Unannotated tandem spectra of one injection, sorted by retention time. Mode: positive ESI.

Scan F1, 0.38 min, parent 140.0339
tall (over 50%): m/z 140.0320
medium (10 to 50%): m/z 121.0374
short (up to 10%): m/z 112.0370 122.0080 122.0446 131.0569

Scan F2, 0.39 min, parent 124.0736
tall (over 50%): m/z 124.0740
medium (10 to 50%): m/z 94.0231
short (up to 10%): m/z 120.9805

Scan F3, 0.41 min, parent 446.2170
tall (over 50%): m/z 132.0997
medium (10 to 50%): m/z 86.0922 133.1009 234.0796 337.0872
short (up to 10%): m/z 123.0466 130.0489 138.0641 149.0585 161.0092 198.0095 207.0713 210.8985 213.0231 215.0173 233.0728 246.9871 282.9445 283.0688 289.2843 299.0736 306.0092 317.0366 331.0304 347.9014 353.1047 359.0359 393.9419

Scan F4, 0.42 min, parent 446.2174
tall (over 50%): m/z 132.1006
medium (10 to 50%): m/z 337.1064 338.1080
short (up to 10%): m/z 133.0999 149.0591 152.0640 163.0623 167.0782 173.0123 173.0736 182.0841 185.0354 219.0150 222.9785 228.9506 233.0772 247.0786 256.9547 267.9731 271.0771 300.0710 302.0894 312.9338 346.0370 349.2320 379.0846 401.9851 430.0591

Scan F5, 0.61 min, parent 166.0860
tall (over 50%): m/z 120.0778 166.0863
medium (10 to 50%): m/z 103.0515
short (up to 10%): m/z 105.0305 121.0815 131.0436 138.0515 145.0156 149.0563 160.9611 163.0313

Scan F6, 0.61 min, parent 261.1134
tall (over 50%): m/z 261.1135
medium (10 to 50%): m/z 171.0981
short (up to 10%): m/z 91.0351 93.0377 102.9401 110.0364 129.0485 131.0836 152.1629 164.9221 180.0563 191.0563 195.9573 201.1191 214.9968 217.9755 220.0253 221.1509 233.9960 235.0832

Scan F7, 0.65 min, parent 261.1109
tall (over 50%): m/z 261.1095
short (up to 10%): m/z 114.0242 127.0398 141.0545 142.9394 143.1173 146.9956 160.0812 164.9185 186.0678 188.0652 191.0947 220.9908 242.1445

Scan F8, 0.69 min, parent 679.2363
tall (over 50%): m/z 365.1389
medium (10 to 50%): m/z 337.1044 366.1470
short (up to 10%): m/z 164.0803 173.0391 234.0943 243.1016 296.0988 336.9074 337.2747 338.1093 340.0228 354.0398 367.1521 389.1096 405.0463 418.8032 451.0279 496.8411 576.9789 580.1039 580.9537 585.0563

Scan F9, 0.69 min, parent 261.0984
tall (over 50%): m/z 91.0492 111.0772 119.0475 139.0365 189.1291 190.0841 195.0455 195.9476 204.0642 213.9589
medium (10 to 50%): m/z 106.0386 142.9377 167.0112 197.0172 200.0773 218.0850 229.0954 259.0939

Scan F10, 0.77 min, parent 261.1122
tall (over 50%): m/z 261.1085
short (up to 10%): m/z 127.0729 129.0832 139.0703 154.9320 158.9462 181.0503 224.1281 225.0111 229.0723 236.8942 243.1358

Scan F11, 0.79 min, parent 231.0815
tall (over 50%): m/z 231.0848
medium (10 to 50%): m/z 100.9607 105.0322 132.0024 155.0562 168.1155 177.0112 205.0572 215.0959

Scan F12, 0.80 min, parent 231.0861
tall (over 50%): m/z 215.0933 231.0894
medium (10 to 50%): m/z 130.0831 155.1112 162.9877 166.9934 176.9990 185.1078 191.0012 194.1144 206.9766

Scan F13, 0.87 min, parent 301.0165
tall (over 50%): m/z 221.0599
medium (10 to 50%): m/z 185.0798 186.0927 222.0618 223.0563
short (up to 10%): m/z 85.0623 106.0249 107.0743 108.0653 113.0564 124.0394 145.0589 151.0351 155.0329 157.0873 163.0723 168.0726 173.0818 179.0365 219.0413 232.9251 241.1316 245.1012 246.1140 247.1257 267.1957 281.1601 284.1504

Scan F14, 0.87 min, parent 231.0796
tall (over 50%): m/z 231.0815
medium (10 to 50%): m/z 105.0320 143.9941 144.0547 153.0957 189.0620 197.0143 202.8642 207.0608 209.0662 212.9401 215.1319 215.1727 229.0272
short (up to 10%): m/z 116.0012 137.0607 163.0261 188.1077 197.0686 215.0223

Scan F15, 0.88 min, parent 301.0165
tall (over 50%): m/z 221.0595
medium (10 to 50%): m/z 186.0887 222.0572 223.0551 301.0199
short (up to 10%): m/z 99.0773 146.0708 167.0727 169.0513 180.0386 180.9904 184.0283 185.0829 187.0924 202.1109 206.0294 222.0898 223.1302 224.0401 239.0829 243.1011 245.1147 248.0024 253.0253 279.0498 299.0587 299.1479

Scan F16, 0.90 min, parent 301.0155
tall (over 50%): m/z 221.0588
medium (10 to 50%): m/z 186.0882 222.0576 223.0597 301.0167
short (up to 10%): m/z 90.0478 109.0623 142.9293 149.0596 153.0564 163.0720 164.0768 169.0637 183.0309 204.0309 216.1306 219.8476 220.0453 221.2093 221.2418 236.0591 249.1509 254.1536 265.2200 266.9740 281.1070 296.9545

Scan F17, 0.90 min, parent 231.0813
tall (over 50%): m/z 231.0847
medium (10 to 50%): m/z 105.0318 126.0581 137.0610 154.9201 167.1099 172.9506 190.0103 197.0766 209.0652 221.0578
short (up to 10%): m/z 203.0681 227.9352

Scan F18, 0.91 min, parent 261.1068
tall (over 50%): m/z 261.1097
short (up to 10%): m/z 105.0323 159.9583 178.9624 218.8712 220.0245 231.9673 232.0989 242.1286 248.0101 250.9881

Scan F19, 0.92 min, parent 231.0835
tall (over 50%): m/z 231.0863
medium (10 to 50%): m/z 129.9768 131.9790 135.0378 151.0344 157.0800 161.0177 176.9726 186.1002 190.9735 195.0532 204.0672 213.0792 215.0181 215.0858 225.9711

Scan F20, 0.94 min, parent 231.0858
tall (over 50%): m/z 231.0837
medium (10 to 50%): m/z 105.0155 120.9640 138.0273 144.1029 145.0645 156.9876 177.9502 187.0274 195.0993 208.9622 209.0293 217.0381 221.0576
short (up to 10%): m/z 211.0640

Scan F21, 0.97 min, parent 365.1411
tall (over 50%): m/z 365.1378
medium (10 to 50%): m/z 233.0770
short (up to 10%): m/z 131.0162 157.0849 207.0120 232.8055 234.0896 237.1076 243.1019 251.0559 262.1165 289.0251 302.1106 317.0319 321.2116 363.1357

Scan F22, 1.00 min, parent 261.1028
tall (over 50%): m/z 127.0568 151.0722 167.0997 171.9572 187.0158 195.9568 207.1394
medium (10 to 50%): m/z 214.0946

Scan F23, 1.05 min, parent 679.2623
tall (over 50%): m/z 337.1022 365.1339
medium (10 to 50%): m/z 366.1349
short (up to 10%): m/z 157.0835 164.9237 219.0239 221.0554 254.0427 338.1055 343.9446 348.9218 352.0652 356.9820 367.0907 367.1413 368.1502 471.0501 488.9390 490.9373 490.9903 500.8970 508.9749 601.0000 622.0168

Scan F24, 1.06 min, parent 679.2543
tall (over 50%): m/z 337.1052 365.1344
medium (10 to 50%): m/z 338.1027 366.1378
short (up to 10%): m/z 314.0272 367.1471 374.4298 375.2501 385.9344 408.8994 420.7911 438.1339 452.9310 471.9225 485.9908 501.4950 503.9581 531.5859 534.1340 592.1552 606.7589 622.0360

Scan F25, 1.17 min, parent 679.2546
tall (over 50%): m/z 365.1367
medium (10 to 50%): m/z 337.1045 366.1369
short (up to 10%): m/z 164.0715 245.0991 309.0228 338.0763 338.1121 365.2426 367.1288 367.9240 382.1610 394.9856 399.0071 435.7466 451.0466 464.9245 482.2339 482.8623 486.8686 504.8478 538.8824 549.9549 560.6747 568.9433 577.9754 589.8542 622.0307

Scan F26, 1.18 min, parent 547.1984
tall (over 50%): m/z 337.1048
medium (10 to 50%): m/z 233.0783 338.1065
short (up to 10%): m/z 199.0932 222.1092 234.0788 235.0691 271.0428 290.9136 298.0734 336.7492 337.1541 338.7275 339.1137 340.1046 365.1345 374.0802 374.9626 375.0514 392.9510 393.0517 405.0525 415.0363 456.9265 458.5298 544.0927 545.3307

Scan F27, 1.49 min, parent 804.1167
tall (over 50%): m/z 183.0973
medium (10 to 50%): m/z 184.0983 648.0204
short (up to 10%): m/z 143.1113 164.9163 284.8700 353.9969 382.8346 405.0445 466.0648 474.8192 479.0656 493.9461 532.9821 550.8410 552.8957 556.8996 558.9567 561.8046 578.6937 622.0237 643.9705 644.0078 668.3539 717.0431 732.6286 770.7136 785.1236

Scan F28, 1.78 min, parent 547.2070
tall (over 50%): m/z 337.1055
medium (10 to 50%): m/z 233.0795 338.1073
short (up to 10%): m/z 156.9538 187.0355 231.0312 336.9559 337.0363 338.1494 339.1010 340.1640 348.9026 379.0514 402.0803 429.0646 452.0522 456.9475 468.8669 485.9365 501.5621 525.9668

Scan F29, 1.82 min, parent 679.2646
tall (over 50%): m/z 337.1057 365.1378
medium (10 to 50%): m/z 338.1150 366.1400
short (up to 10%): m/z 210.0243 261.1028 262.8983 295.9149 327.1966 339.1233 365.0563 365.8707 366.8463 367.1375 368.6705 369.0679 420.8012 434.0695 491.0676 501.4640 549.1815 557.0170 558.7180 560.9597 604.9616 630.9214

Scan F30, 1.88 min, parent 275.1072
tall (over 50%): m/z 275.1109
medium (10 to 50%): m/z 168.0318 235.1037
short (up to 10%): m/z 115.0932 155.0030 164.1025 184.0520 191.0526 197.0789 206.0470 216.9405 223.0311 223.0780 230.9588 248.9338 250.1154 259.1704 268.9332

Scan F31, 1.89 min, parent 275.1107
tall (over 50%): m/z 275.1095
medium (10 to 50%): m/z 259.1066
short (up to 10%): m/z 81.0715 111.1112 153.0028 176.8979 178.0124 217.1103 219.0384 240.0537 241.9702 246.9813 255.1663 262.7091 273.1833

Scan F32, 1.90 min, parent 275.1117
tall (over 50%): m/z 275.1118
short (up to 10%): m/z 83.0423 148.0584 172.9432 176.0597 190.0360 195.0261 195.0512 211.0874 234.8971 246.9885 268.9316

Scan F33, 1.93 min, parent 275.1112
tall (over 50%): m/z 275.1116
short (up to 10%): m/z 85.0998 130.0824 144.0652 145.0141 149.0640 172.9502 179.0312 190.1397 213.1028 223.1452 229.0195 229.0599 234.9535 239.0198 239.1630 242.1034 245.0429 256.1223 259.1176

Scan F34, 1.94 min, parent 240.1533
tall (over 50%): m/z 89.0561 133.0844
medium (10 to 50%): m/z 163.0723 177.1074
short (up to 10%): m/z 95.0449 102.0851 105.0289 134.0829 142.9756 151.0891 155.0690 161.0908 177.0662 178.1205 181.0802 194.9352 195.1241 195.1567 203.0772 211.0867 221.1161 221.1403 221.1961 223.1217

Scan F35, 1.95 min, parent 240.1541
tall (over 50%): m/z 89.0562 133.0828
medium (10 to 50%): m/z 163.0754 240.1519
short (up to 10%): m/z 87.0446 90.0590 107.0733 123.0421 125.0921 135.0731 149.0546 151.0910 157.0393 161.1049 164.0702 164.9824 177.1071 180.0594 181.0491 188.9236 223.1363

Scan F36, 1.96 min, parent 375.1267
tall (over 50%): m/z 375.1311
medium (10 to 50%): m/z 149.0566
short (up to 10%): m/z 142.9360 205.0812 231.0872 239.0536 246.0528 252.0980 267.0464 281.0307 285.0730 292.0639 292.1574 299.9952 313.1237 314.0440 315.0693 315.1002 329.1107 333.9492 337.0905 357.1245 372.0304 373.1275

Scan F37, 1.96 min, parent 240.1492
tall (over 50%): m/z 89.0561 133.0825 163.0729
medium (10 to 50%): m/z 105.0318 107.0653 147.1128 151.0887 155.0713 159.0416 177.1101 195.1229 221.0614 227.9517
short (up to 10%): m/z 117.0720 125.0920 126.1119 139.0512 179.0694 194.9689 207.0664 213.0467

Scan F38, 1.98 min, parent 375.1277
tall (over 50%): m/z 375.1259
medium (10 to 50%): m/z 149.0582 313.1220
short (up to 10%): m/z 105.0323 119.0472 130.9927 137.0521 162.0701 164.9085 221.0811 231.0835 243.0812 271.0781 282.0825 303.0522 310.2103 314.0194 315.1128 325.0601 327.1119 330.1052 337.2072 370.9791 372.0816 373.1595

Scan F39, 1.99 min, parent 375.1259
tall (over 50%): m/z 375.1293
medium (10 to 50%): m/z 149.0571
short (up to 10%): m/z 109.0276 149.0112 158.1076 173.0707 191.0679 195.1219 209.0961 213.1072 227.0535 228.9669 233.0204 246.9906 255.0574 275.1063 276.0237 283.0517 313.1229 315.1351 329.1475 330.1087 334.0269 345.1101 356.1396 359.1650 364.0104 373.2249

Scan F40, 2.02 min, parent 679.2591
tall (over 50%): m/z 337.1056 365.1369
medium (10 to 50%): m/z 338.1076 366.1415
short (up to 10%): m/z 97.0267 307.0810 313.0081 314.1172 345.1490 365.3353 367.1330 403.0149 428.1140 445.2180 477.0773 504.1073 506.1051 516.1182 532.1244 553.7868 555.4446 557.9929 559.9846 571.0096 579.2043 591.0868 661.2556 677.3975

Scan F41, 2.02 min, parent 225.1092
tall (over 50%): m/z 225.1100
short (up to 10%): m/z 105.0313 122.9250 127.0782 133.0757 145.1021 149.0615 158.9898 161.1350 163.0383 171.0161 181.0122 183.9239 185.0489 188.1369 189.0417 190.0777 204.0359 207.0226 207.0649 207.1037 208.1005 209.1531 220.9874

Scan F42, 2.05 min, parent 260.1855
tall (over 50%): m/z 86.0566 149.0880 153.0223 170.1118 177.1274 181.0772 189.0601 207.1021 209.0305 223.1269 225.1461 260.1861
medium (10 to 50%): m/z 143.0974

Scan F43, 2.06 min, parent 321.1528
tall (over 50%): m/z 303.1416 321.1521
medium (10 to 50%): m/z 304.1434
short (up to 10%): m/z 85.0612 112.0374 144.9949 192.0335 212.0707 234.1486 242.2284 254.0430 255.2085 257.9684 268.9350 280.9097 283.1020 303.2021 311.0959 319.1195

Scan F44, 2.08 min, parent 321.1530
tall (over 50%): m/z 303.1430 321.1528
medium (10 to 50%): m/z 304.1491
short (up to 10%): m/z 123.0327 129.0520 185.0081 185.1163 189.0123 191.0651 194.0286 205.0164 205.0437 217.0248 251.0795 259.0930 262.0721 266.1246 269.1413 280.1760 284.9398 293.3193 297.1586 301.0410 302.1390 305.1580 317.3313 319.1371 319.1881

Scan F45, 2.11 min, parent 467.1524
tall (over 50%): m/z 467.1523
medium (10 to 50%): m/z 245.0715 267.1198 267.1575
short (up to 10%): m/z 163.0327 194.9958 223.0759 225.1031 252.1483 261.1063 269.1371 289.0391 289.1023 291.0588 295.0481 298.0931 305.1262 308.1716 324.0909 343.0932 348.1145 370.0839 371.1316 375.9753 383.1170 391.9667 419.0240 464.0958

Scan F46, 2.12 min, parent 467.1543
tall (over 50%): m/z 467.1519
medium (10 to 50%): m/z 267.1192 267.1561
short (up to 10%): m/z 159.0597 163.0767 205.0471 205.0683 223.0934 225.0751 260.0908 265.0773 267.0788 269.0784 269.1396 273.0962 286.9770 314.1419 316.1567 323.1029 325.1078 369.0967 375.0530 377.3646 409.0849 449.1504 451.1202 453.1105 455.2826

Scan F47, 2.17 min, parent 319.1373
tall (over 50%): m/z 319.1367
medium (10 to 50%): m/z 303.1420
short (up to 10%): m/z 89.0588 99.0397 123.0863 140.0325 144.0722 144.9807 149.0374 151.0602 153.1089 195.1022 199.0969 199.1588 221.0672 231.0860 232.0907 253.1445 264.1534 264.9891 266.1099 281.2071 283.0738 283.1661 303.0486 303.1748 308.0964 310.0077

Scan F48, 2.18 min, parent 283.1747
tall (over 50%): m/z 89.0565 133.0833 283.1779
medium (10 to 50%): m/z 134.0872 177.1118 195.1220 221.1382 265.1446
short (up to 10%): m/z 85.1008 87.0477 90.0374 123.1164 133.0254 151.0925 154.0869 158.0378 178.1222 183.0587 198.0821 212.0193 215.0274 220.9680 223.1082 224.1242 239.1562 265.0760 267.0865 267.1753

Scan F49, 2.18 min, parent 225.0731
tall (over 50%): m/z 225.0729
medium (10 to 50%): m/z 105.0320 170.0400 207.0934
short (up to 10%): m/z 81.0646 113.0904 139.0731 139.1084 141.0880 147.1164 152.0164 167.0681 169.0460 171.1136 189.0595 207.0274 207.1381 209.0770 209.1177 217.0394 223.0888

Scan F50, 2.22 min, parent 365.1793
tall (over 50%): m/z 365.1791
medium (10 to 50%): m/z 347.1664
short (up to 10%): m/z 81.0609 167.0701 169.0509 173.0706 178.9034 191.0701 205.1189 217.0451 222.0807 235.0543 247.1257 251.0865 253.0835 277.0947 283.0314 321.1232 333.1471 345.1343 348.1649 349.1394 349.1741 350.1030 354.6608 358.0496 363.1989 363.2696

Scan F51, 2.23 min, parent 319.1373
tall (over 50%): m/z 319.1363
medium (10 to 50%): m/z 317.1229
short (up to 10%): m/z 96.0442 105.0308 147.0321 149.0524 150.0619 157.0534 161.0659 165.0915 170.0579 182.0021 188.0831 192.0858 196.9924 199.0734 211.0935 227.0901 242.1077 244.0897 247.1205 258.0987 261.1268 265.0267 272.1486 274.1124 291.0151 299.0920

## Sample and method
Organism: Homo sapiens
Mass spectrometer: maXis
Clinical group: healthy
Material: skin
Title: DrugMetabolism
